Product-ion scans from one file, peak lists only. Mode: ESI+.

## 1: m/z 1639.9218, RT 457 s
305.859: 100%, 847.426: 99%, 518.192: 98%, 178.110: 79%, 163.078: 63%, 979.888: 46%, 67.154: 42%, 93.025: 40%, 340.039: 38%, 336.225: 34%, 318.476: 32%, 846.565: 29%, 203.381: 29%, 683.460: 28%, 93.063: 26%, 53.929: 25%, 118.536: 14%, 479.354: 13%

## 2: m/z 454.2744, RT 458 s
454.273: 100%, 393.271: 5%, 436.253: 3%, 438.245: 3%, 419.035: 3%, 336.211: 3%, 437.285: 2%, 392.281: 2%, 309.189: 2%, 394.290: 2%, 239.146: 1%, 239.806: 1%, 448.680: 1%, 319.174: 1%, 266.849: 1%, 436.485: 1%, 337.215: 1%, 335.219: 1%, 337.328: 1%

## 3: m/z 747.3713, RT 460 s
632.304: 100%, 747.369: 94%, 376.184: 84%, 633.304: 58%, 377.189: 39%, 233.128: 33%, 261.122: 24%, 604.314: 23%, 469.230: 13%, 605.306: 11%, 489.272: 11%, 70.064: 10%, 634.297: 10%, 741.435: 5%, 89.059: 5%, 470.238: 4%, 136.079: 4%

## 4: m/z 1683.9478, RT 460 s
748.547: 100%, 287.140: 57%, 372.875: 36%, 532.514: 21%, 363.618: 14%, 855.925: 13%, 531.063: 9%, 297.381: 9%, 539.961: 7%, 265.227: 6%, 523.536: 6%, 954.038: 5%, 105.809: 5%, 851.478: 5%, 486.274: 4%

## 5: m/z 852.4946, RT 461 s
852.497: 100%, 133.086: 41%, 222.140: 20%, 800.394: 18%, 785.410: 18%, 89.064: 17%, 780.393: 16%, 460.734: 16%, 836.507: 15%, 835.473: 15%, 201.122: 14%, 827.452: 14%, 245.131: 14%, 817.478: 13%, 748.381: 12%, 844.911: 11%, 731.370: 11%, 720.458: 11%, 311.202: 11%, 811.424: 11%, 485.309: 11%, 784.899: 10%, 377.217: 10%, 641.677: 10%, 195.110: 9%, 564.335: 9%, 818.489: 8%, 227.122: 8%

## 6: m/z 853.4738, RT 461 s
853.468: 100%, 177.109: 1%, 133.081: 1%, 89.058: 1%

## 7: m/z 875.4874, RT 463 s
875.479: 100%, 133.089: 1%, 868.996: 1%, 747.417: 1%, 265.164: 1%, 820.811: 1%

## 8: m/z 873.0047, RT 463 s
873.005: 100%, 864.992: 19%, 864.496: 17%, 133.085: 9%, 865.506: 7%, 89.060: 7%, 865.997: 3%, 177.110: 3%, 349.189: 2%, 569.316: 2%, 863.995: 2%, 481.267: 2%, 96.049: 1%, 613.330: 1%, 137.060: 1%, 701.394: 1%, 657.337: 1%, 327.195: 1%, 87.044: 1%, 745.429: 1%, 318.665: 1%, 866.525: 1%, 855.499: 1%, 109.025: 1%, 261.125: 1%, 437.230: 1%, 823.452: 1%, 525.289: 1%

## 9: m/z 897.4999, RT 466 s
897.493: 100%, 177.113: 1%, 459.249: 1%, 870.295: 1%, 109.031: 1%

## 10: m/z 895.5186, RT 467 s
895.515: 100%, 133.083: 17%, 89.058: 15%, 887.009: 10%, 886.510: 6%, 887.505: 5%, 876.013: 4%, 177.110: 3%, 657.355: 3%, 239.151: 3%, 87.043: 3%, 109.066: 3%, 888.503: 3%, 95.047: 2%, 658.369: 2%, 131.067: 2%, 528.598: 2%, 614.341: 2%, 283.169: 2%, 327.203: 2%, 175.101: 2%, 613.342: 2%, 839.925: 2%, 241.111: 2%, 702.389: 2%, 492.786: 2%, 243.120: 2%, 800.423: 1%

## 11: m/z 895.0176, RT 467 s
895.014: 100%, 886.500: 18%, 887.010: 16%, 887.507: 10%, 177.108: 10%, 133.083: 8%, 888.012: 5%, 131.068: 2%, 89.056: 2%, 858.378: 2%, 507.252: 2%, 789.417: 2%, 657.357: 2%, 864.532: 2%, 613.322: 2%, 415.263: 2%, 701.376: 2%, 615.350: 2%, 569.319: 2%, 107.048: 2%, 393.217: 2%, 838.268: 2%, 551.320: 2%, 570.315: 2%, 884.233: 1%, 824.475: 1%, 862.379: 1%, 885.522: 1%

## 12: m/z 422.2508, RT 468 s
422.248: 100%, 404.232: 11%, 405.235: 7%, 208.131: 6%, 406.238: 5%, 351.217: 4%, 250.022: 3%, 257.187: 3%, 351.659: 2%, 82.030: 2%, 353.782: 2%, 405.076: 1%, 202.882: 1%, 404.346: 1%

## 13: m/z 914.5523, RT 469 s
914.550: 100%, 906.033: 20%, 906.540: 17%, 907.043: 10%, 908.510: 9%, 133.084: 9%, 89.058: 9%, 907.541: 6%, 909.018: 5%, 177.108: 3%, 909.524: 2%, 908.043: 2%, 897.523: 2%, 131.066: 2%, 898.512: 1%, 221.140: 1%, 898.034: 1%, 87.044: 1%, 265.160: 1%, 287.143: 1%, 331.171: 1%, 175.098: 1%, 371.221: 1%

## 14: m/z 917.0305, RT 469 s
917.031: 100%, 909.511: 10%, 908.504: 10%, 909.011: 8%, 133.081: 6%, 89.057: 5%, 134.088: 2%, 481.260: 2%, 910.008: 2%, 820.431: 2%, 886.728: 2%, 261.130: 2%, 613.329: 2%, 90.060: 2%, 580.715: 2%, 375.202: 2%, 636.333: 1%, 309.175: 1%, 886.482: 1%, 569.322: 1%, 658.361: 1%, 854.963: 1%, 734.434: 1%, 862.395: 1%, 829.417: 1%, 631.712: 1%, 471.244: 1%, 69.031: 1%

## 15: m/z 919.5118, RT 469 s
919.506: 100%, 395.215: 1%, 883.019: 1%, 284.173: 1%, 177.107: 1%

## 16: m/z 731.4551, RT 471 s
731.457: 100%, 723.449: 30%, 89.057: 27%, 133.080: 18%, 722.933: 12%, 723.950: 9%, 177.104: 8%, 714.369: 8%, 725.421: 8%, 714.924: 4%, 298.158: 4%, 143.063: 4%, 137.082: 4%, 625.896: 3%, 537.844: 3%, 623.877: 3%, 222.134: 3%, 727.309: 3%, 342.198: 3%, 584.312: 3%, 725.957: 3%, 219.132: 3%, 493.803: 3%, 221.139: 3%, 657.269: 3%, 726.456: 3%, 724.979: 2%, 87.041: 2%

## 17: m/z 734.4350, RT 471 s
215.127: 100%, 699.408: 57%, 216.131: 54%, 177.111: 48%, 133.084: 40%, 303.185: 32%, 717.430: 30%, 89.055: 25%, 729.969: 24%, 704.855: 24%, 718.898: 21%, 347.205: 19%, 717.901: 19%, 729.395: 18%, 718.413: 17%, 241.142: 17%, 516.289: 16%, 327.196: 15%, 479.285: 15%, 300.189: 14%, 704.119: 13%, 667.406: 13%, 729.109: 13%, 391.228: 11%, 700.387: 11%, 719.443: 10%, 265.169: 10%, 568.321: 10%

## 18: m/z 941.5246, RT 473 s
941.523: 100%, 89.060: 5%, 177.112: 4%, 133.081: 2%, 371.222: 1%, 404.215: 1%, 87.039: 1%, 131.075: 1%, 935.036: 1%, 437.210: 1%, 869.377: 1%, 415.249: 1%, 932.519: 1%, 221.141: 1%, 113.059: 1%, 353.225: 1%, 875.477: 1%, 595.323: 1%, 201.112: 1%, 578.294: 1%, 460.266: 1%, 783.030: 1%, 402.189: 1%

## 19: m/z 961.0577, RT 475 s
961.054: 100%, 953.044: 14%, 952.534: 9%, 953.526: 8%, 525.269: 6%, 177.110: 5%, 952.058: 4%, 87.042: 3%, 552.298: 3%, 97.066: 3%, 133.080: 3%, 684.392: 2%, 896.419: 2%, 89.057: 2%, 954.041: 2%, 744.411: 2%, 657.363: 2%, 393.200: 2%, 435.217: 1%, 613.348: 1%, 844.475: 1%, 463.261: 1%, 639.356: 1%, 327.194: 1%, 561.566: 1%, 441.256: 1%, 908.537: 1%, 465.267: 1%

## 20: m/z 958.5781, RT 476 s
958.574: 100%, 950.063: 16%, 950.564: 11%, 133.084: 9%, 89.057: 8%, 951.065: 7%, 952.533: 6%, 953.040: 6%, 951.568: 3%, 221.133: 3%, 177.109: 2%, 952.071: 2%, 942.045: 1%, 953.543: 1%, 696.422: 1%, 134.088: 1%, 175.095: 1%, 437.233: 1%, 525.285: 1%, 219.130: 1%, 419.225: 1%, 155.073: 1%, 830.969: 1%, 117.096: 1%, 415.260: 1%, 353.201: 1%, 393.207: 1%, 131.069: 1%

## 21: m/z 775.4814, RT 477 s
775.484: 100%, 133.083: 13%, 767.466: 13%, 767.970: 11%, 177.108: 11%, 766.986: 9%, 89.058: 7%, 769.443: 7%, 768.463: 5%, 117.089: 3%, 768.945: 3%, 124.080: 2%, 770.457: 2%, 767.275: 2%, 199.122: 2%, 265.161: 2%, 768.781: 2%, 688.654: 2%, 769.050: 2%, 295.691: 2%, 353.200: 2%, 529.314: 2%, 606.351: 2%, 123.077: 2%, 221.128: 2%, 769.966: 1%, 681.405: 1%, 131.065: 1%

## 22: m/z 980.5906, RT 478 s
980.587: 100%, 972.570: 15%, 972.080: 10%, 133.082: 8%, 89.060: 6%, 973.074: 6%, 974.550: 4%, 975.056: 4%, 973.579: 4%, 177.108: 3%, 975.562: 2%, 974.068: 2%, 87.042: 2%, 131.069: 1%, 327.188: 1%, 463.256: 1%, 745.414: 1%, 134.083: 1%, 964.577: 1%, 965.063: 1%, 415.260: 1%, 221.135: 1%, 375.202: 1%, 831.487: 1%, 353.214: 1%, 371.216: 1%, 525.280: 1%, 964.059: 1%

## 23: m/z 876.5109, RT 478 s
876.512: 100%, 859.480: 10%, 868.438: 7%, 177.107: 7%, 873.127: 6%, 860.485: 5%, 89.056: 5%, 87.035: 4%, 796.477: 4%, 860.953: 4%, 831.963: 4%, 73.024: 4%, 309.180: 3%, 806.757: 3%, 795.442: 3%, 873.479: 3%, 834.815: 3%, 163.067: 3%, 445.249: 3%, 871.174: 3%, 756.968: 3%, 834.431: 3%, 666.347: 2%, 239.157: 2%, 858.453: 2%, 815.417: 2%, 137.048: 2%, 861.488: 2%

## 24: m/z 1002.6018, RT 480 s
1002.601: 100%, 994.589: 17%, 994.094: 13%, 995.093: 10%, 133.085: 10%, 89.057: 9%, 997.061: 4%, 997.567: 4%, 996.552: 3%, 371.223: 3%, 995.579: 3%, 177.112: 2%, 87.041: 2%, 996.105: 2%, 459.279: 1%, 476.332: 1%, 876.035: 1%, 415.247: 1%, 657.374: 1%, 919.539: 1%, 263.146: 1%, 481.249: 1%, 265.166: 1%, 784.508: 1%, 113.053: 1%, 327.199: 1%, 670.859: 1%, 305.144: 1%

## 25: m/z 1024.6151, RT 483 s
1024.617: 100%, 1016.618: 12%, 1016.108: 8%, 89.057: 7%, 1017.110: 7%, 133.086: 6%, 177.108: 5%, 1018.584: 5%, 1019.094: 4%, 1017.595: 3%, 1019.545: 2%, 331.166: 2%, 131.068: 2%, 1018.126: 1%, 296.159: 1%, 657.372: 1%, 95.047: 1%, 175.097: 1%, 1017.264: 1%, 1007.602: 1%, 461.769: 1%, 1008.077: 1%, 636.384: 1%, 1005.568: 1%, 146.086: 1%, 87.045: 1%, 313.177: 1%, 134.085: 1%

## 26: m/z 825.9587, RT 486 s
725.417: 100%, 825.954: 55%, 726.421: 32%, 344.177: 30%, 707.407: 14%, 626.351: 14%, 89.058: 13%, 345.173: 12%, 783.954: 10%, 694.962: 10%, 708.392: 10%, 696.637: 9%, 817.945: 9%, 791.433: 8%, 627.338: 8%, 396.280: 7%, 346.181: 6%, 821.786: 6%, 125.054: 6%, 331.150: 5%, 781.397: 5%, 99.044: 5%, 133.083: 5%, 87.040: 5%, 497.317: 5%, 818.502: 5%, 818.880: 4%, 727.423: 4%

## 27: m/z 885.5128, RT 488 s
133.083: 100%, 877.529: 82%, 89.060: 62%, 177.108: 60%, 221.135: 53%, 878.039: 49%, 879.525: 48%, 254.139: 41%, 877.035: 40%, 882.425: 32%, 882.492: 30%, 310.182: 28%, 880.520: 28%, 232.116: 27%, 229.151: 26%, 883.204: 26%, 197.136: 24%, 156.100: 24%, 881.825: 23%, 131.079: 20%, 713.905: 19%, 870.986: 19%, 699.382: 17%, 828.925: 17%, 102.063: 17%, 870.464: 16%, 866.488: 15%, 833.115: 14%

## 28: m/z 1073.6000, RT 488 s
1073.601: 100%, 1067.372: 3%, 227.131: 2%, 1026.410: 2%, 1068.263: 2%, 1062.754: 2%, 1028.558: 2%, 1056.045: 2%, 982.717: 2%, 983.182: 1%, 1069.899: 1%, 940.737: 1%, 806.721: 1%, 547.297: 1%, 1024.364: 1%, 179.109: 1%, 712.426: 1%, 1037.604: 1%, 785.449: 1%, 419.371: 1%, 1022.865: 1%, 265.156: 1%, 920.892: 1%, 1065.076: 1%, 1009.393: 1%, 685.355: 1%

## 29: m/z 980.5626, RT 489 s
972.083: 100%, 972.577: 70%, 133.085: 65%, 974.553: 33%, 177.117: 33%, 89.060: 33%, 973.094: 30%, 973.566: 26%, 221.136: 19%, 975.535: 16%, 974.068: 13%, 349.174: 12%, 975.051: 12%, 608.353: 9%, 309.180: 9%, 921.527: 8%, 963.546: 8%, 353.215: 8%, 87.041: 8%, 195.111: 8%, 371.233: 7%, 272.154: 7%, 398.256: 7%, 702.412: 7%, 657.350: 7%, 639.369: 7%, 564.354: 6%, 874.555: 6%

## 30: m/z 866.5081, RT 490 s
215.123: 100%, 849.498: 69%, 177.104: 31%, 850.508: 30%, 852.051: 28%, 831.449: 27%, 171.100: 25%, 89.056: 21%, 863.838: 19%, 221.138: 18%, 851.822: 18%, 131.064: 17%, 113.059: 17%, 851.477: 16%, 391.229: 15%, 525.286: 15%, 852.181: 15%, 860.490: 14%, 243.163: 13%, 216.131: 13%, 841.975: 13%, 523.317: 13%, 259.153: 12%, 432.270: 12%, 855.467: 12%, 861.835: 12%, 309.172: 11%, 303.159: 11%

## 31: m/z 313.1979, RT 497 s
313.196: 100%, 200.997: 2%, 271.142: 1%, 272.156: 1%, 295.199: 1%, 137.088: 1%

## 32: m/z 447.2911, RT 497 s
447.292: 100%, 431.265: 3%, 83.082: 3%, 124.079: 2%, 89.055: 2%, 397.688: 1%, 263.212: 1%, 413.305: 1%, 105.074: 1%, 277.220: 1%, 414.291: 1%, 211.115: 1%, 121.085: 1%, 134.084: 1%, 350.240: 1%, 327.206: 1%

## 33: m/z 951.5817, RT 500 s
951.586: 100%, 89.056: 11%, 133.084: 10%, 765.461: 5%, 818.962: 4%, 178.113: 4%, 298.147: 3%, 486.283: 3%, 309.187: 3%, 715.437: 3%, 736.951: 3%, 131.063: 3%, 885.454: 3%, 930.051: 3%, 221.133: 2%, 942.273: 2%, 606.310: 2%, 943.945: 2%, 768.415: 2%, 946.031: 2%, 887.504: 2%, 944.068: 2%, 924.880: 2%, 835.475: 1%, 943.471: 1%, 948.466: 1%, 946.583: 1%, 740.469: 1%

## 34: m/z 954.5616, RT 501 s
133.085: 100%, 950.865: 75%, 303.177: 74%, 919.532: 58%, 635.359: 52%, 939.604: 42%, 134.088: 41%, 373.216: 38%, 298.169: 32%, 347.198: 31%, 89.059: 31%, 175.097: 31%, 177.095: 30%, 929.512: 28%, 947.541: 27%, 569.302: 26%, 849.459: 25%, 479.270: 25%, 580.337: 24%, 928.713: 24%, 892.478: 24%, 949.034: 23%, 875.151: 23%, 845.922: 21%, 937.552: 20%, 951.857: 20%, 905.164: 19%, 740.478: 18%

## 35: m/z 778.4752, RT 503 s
778.472: 100%, 89.056: 8%, 215.128: 7%, 773.796: 7%, 775.774: 6%, 177.108: 6%, 746.424: 6%, 347.204: 6%, 770.400: 5%, 767.948: 5%, 649.536: 5%, 748.447: 5%, 761.425: 5%, 743.954: 3%, 259.158: 3%, 391.235: 3%, 720.355: 3%, 743.449: 3%, 133.082: 3%, 222.139: 3%, 698.988: 3%, 285.133: 3%, 659.288: 3%, 703.634: 3%, 216.128: 3%, 303.173: 3%, 631.337: 3%, 612.330: 3%

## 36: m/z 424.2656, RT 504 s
424.264: 100%, 406.259: 14%, 83.047: 10%, 59.046: 6%, 291.196: 4%, 376.210: 3%, 262.217: 3%, 233.170: 3%, 346.163: 3%, 95.089: 2%, 213.161: 2%, 407.238: 1%, 408.314: 1%, 188.112: 1%, 408.186: 1%, 384.048: 1%, 269.232: 1%, 313.110: 1%, 336.922: 1%, 265.313: 1%

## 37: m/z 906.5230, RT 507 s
906.514: 100%, 215.126: 65%, 890.494: 23%, 95.045: 23%, 88.072: 21%, 837.452: 18%, 871.474: 16%, 872.485: 15%, 216.126: 13%, 519.283: 12%, 347.189: 12%, 819.418: 11%, 889.484: 11%, 280.138: 11%, 545.269: 11%, 841.907: 11%, 904.804: 10%, 881.928: 9%, 891.216: 8%, 904.181: 8%, 503.326: 8%, 527.312: 7%, 855.332: 7%, 87.041: 7%, 852.833: 6%, 69.029: 6%, 323.138: 6%, 884.056: 6%

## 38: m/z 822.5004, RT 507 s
822.503: 100%, 215.129: 13%, 89.057: 11%, 133.083: 8%, 819.108: 4%, 805.472: 4%, 816.821: 4%, 734.373: 3%, 781.187: 3%, 87.040: 3%, 391.226: 2%, 177.112: 2%, 812.128: 2%, 806.454: 2%, 817.799: 2%, 436.260: 2%, 221.129: 2%, 817.149: 2%, 787.467: 2%, 818.150: 2%, 259.158: 2%, 764.421: 2%, 768.089: 2%, 817.452: 2%, 303.165: 2%, 732.923: 1%, 816.188: 1%, 371.163: 1%

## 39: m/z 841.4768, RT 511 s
833.009: 100%, 89.057: 78%, 833.507: 62%, 133.084: 53%, 834.009: 45%, 835.467: 32%, 835.970: 27%, 177.110: 25%, 836.475: 25%, 80.054: 14%, 440.777: 14%, 835.175: 13%, 834.467: 12%, 131.068: 12%, 808.968: 11%, 721.072: 11%, 144.075: 10%, 244.123: 9%, 789.442: 9%, 250.154: 9%, 146.097: 9%, 800.433: 9%, 755.445: 8%, 97.063: 8%, 221.139: 8%, 838.463: 8%, 736.653: 8%, 476.290: 7%

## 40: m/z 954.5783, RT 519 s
886.523: 100%, 826.438: 89%, 617.352: 84%, 915.228: 79%, 847.089: 77%, 916.567: 74%, 947.506: 66%, 943.571: 64%, 368.999: 56%, 448.257: 50%, 259.143: 48%, 928.314: 46%, 843.297: 45%, 438.274: 41%, 949.529: 38%, 844.298: 36%, 880.586: 36%, 940.985: 36%, 912.461: 33%, 828.472: 30%, 918.146: 28%, 869.372: 26%, 61.999: 26%, 937.619: 20%, 890.119: 18%, 888.305: 17%, 930.571: 17%, 745.859: 16%

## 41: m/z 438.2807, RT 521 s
438.283: 100%, 420.272: 16%, 336.245: 7%, 338.236: 6%, 405.292: 5%, 120.055: 4%, 376.246: 4%, 421.258: 4%, 402.276: 3%, 400.093: 3%, 183.101: 3%, 325.069: 3%, 403.256: 3%, 409.312: 2%, 314.778: 1%, 176.045: 1%, 320.390: 1%, 317.193: 1%, 420.379: 1%

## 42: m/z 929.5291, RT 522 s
89.060: 100%, 921.054: 48%, 177.102: 24%, 601.338: 24%, 221.142: 22%, 913.066: 22%, 891.606: 20%, 728.383: 18%, 133.083: 17%, 833.515: 17%, 923.497: 17%, 895.005: 16%, 884.436: 16%, 814.393: 16%, 922.047: 15%, 921.571: 14%, 888.008: 13%, 922.546: 13%, 927.693: 13%, 789.299: 12%, 923.060: 12%, 265.161: 12%, 509.284: 12%, 888.182: 11%, 816.099: 11%, 654.377: 11%, 425.244: 11%, 349.174: 11%

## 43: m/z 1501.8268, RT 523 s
1085.503: 100%, 156.107: 70%, 133.083: 58%, 89.058: 44%, 137.051: 31%, 507.254: 24%, 393.239: 22%, 577.972: 22%, 206.696: 21%, 172.087: 18%, 64.507: 13%, 934.557: 11%, 888.469: 11%, 676.424: 10%, 80.080: 10%, 1000.294: 10%, 94.955: 10%, 89.095: 8%, 120.611: 7%, 708.804: 7%, 1075.666: 6%

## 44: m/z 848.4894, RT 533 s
848.481: 100%, 841.497: 26%, 215.122: 23%, 820.647: 22%, 360.182: 21%, 459.270: 19%, 776.313: 18%, 807.631: 18%, 782.911: 17%, 840.480: 14%, 397.256: 14%, 365.296: 13%, 769.552: 13%, 784.635: 13%, 481.280: 12%, 133.078: 12%, 776.948: 11%, 349.161: 11%, 722.102: 11%, 365.211: 11%, 789.803: 10%, 569.304: 10%, 798.482: 10%, 812.203: 10%, 788.247: 9%, 832.533: 9%, 713.448: 9%, 405.248: 8%

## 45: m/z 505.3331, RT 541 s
505.332: 100%, 415.755: 2%, 455.450: 1%, 195.134: 1%, 186.068: 1%, 418.234: 1%, 427.314: 1%, 133.079: 1%, 426.224: 1%, 428.288: 1%, 498.801: 1%, 122.094: 1%

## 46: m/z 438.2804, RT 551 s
438.281: 100%, 422.243: 5%, 239.144: 3%, 376.277: 2%, 356.148: 2%, 348.246: 2%, 195.112: 2%, 422.359: 1%, 303.873: 1%, 422.169: 1%, 421.262: 1%, 423.258: 1%, 420.256: 1%, 318.227: 1%, 366.260: 1%, 225.871: 1%, 227.185: 1%

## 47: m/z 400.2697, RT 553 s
382.269: 100%, 383.262: 57%, 60.041: 49%, 384.266: 37%, 130.962: 30%, 109.097: 30%, 366.257: 29%, 312.210: 27%, 106.049: 22%, 296.211: 19%, 354.267: 16%, 254.135: 15%, 364.217: 12%, 136.129: 10%, 297.233: 10%, 239.152: 10%, 201.102: 9%, 243.206: 9%, 81.060: 8%, 278.219: 7%, 365.233: 5%

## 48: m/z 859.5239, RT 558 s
859.519: 100%, 133.086: 28%, 856.497: 17%, 177.114: 17%, 89.060: 16%, 856.026: 10%, 857.012: 9%, 857.762: 8%, 155.092: 8%, 855.763: 8%, 801.971: 8%, 855.263: 7%, 73.029: 7%, 221.133: 7%, 87.037: 7%, 210.109: 6%, 295.680: 6%, 841.484: 6%, 857.396: 6%, 399.241: 6%, 788.825: 6%, 832.409: 6%, 117.085: 5%, 243.150: 5%, 851.521: 5%, 265.153: 5%, 854.977: 5%, 839.521: 5%

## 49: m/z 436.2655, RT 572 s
436.262: 100%, 374.251: 12%, 421.263: 9%, 393.164: 9%, 419.243: 9%, 375.252: 6%, 135.121: 5%, 60.041: 5%, 354.134: 4%, 335.220: 4%, 166.086: 3%, 395.269: 3%, 361.243: 3%, 422.990: 2%, 402.263: 2%, 431.664: 1%, 420.903: 1%, 299.689: 1%, 354.204: 1%, 431.347: 1%, 300.862: 1%, 402.484: 1%, 309.383: 1%, 421.379: 1%

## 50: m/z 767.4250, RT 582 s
767.424: 100%, 177.111: 12%, 133.085: 8%, 416.927: 8%, 200.124: 8%, 765.258: 8%, 437.955: 8%, 352.116: 8%, 697.897: 8%, 763.805: 7%, 760.629: 7%, 359.223: 7%, 750.514: 6%, 762.076: 6%, 346.815: 6%, 251.174: 6%, 763.743: 6%, 634.910: 6%, 754.186: 5%, 188.105: 5%, 276.152: 5%, 711.309: 5%, 109.071: 5%, 474.760: 4%, 210.118: 4%, 758.110: 4%, 288.160: 4%, 89.056: 4%

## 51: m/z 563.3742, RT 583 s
563.374: 100%, 89.061: 5%, 548.204: 2%, 224.060: 1%, 380.265: 1%, 431.865: 1%, 432.268: 1%, 312.202: 1%, 522.233: 1%, 225.193: 1%
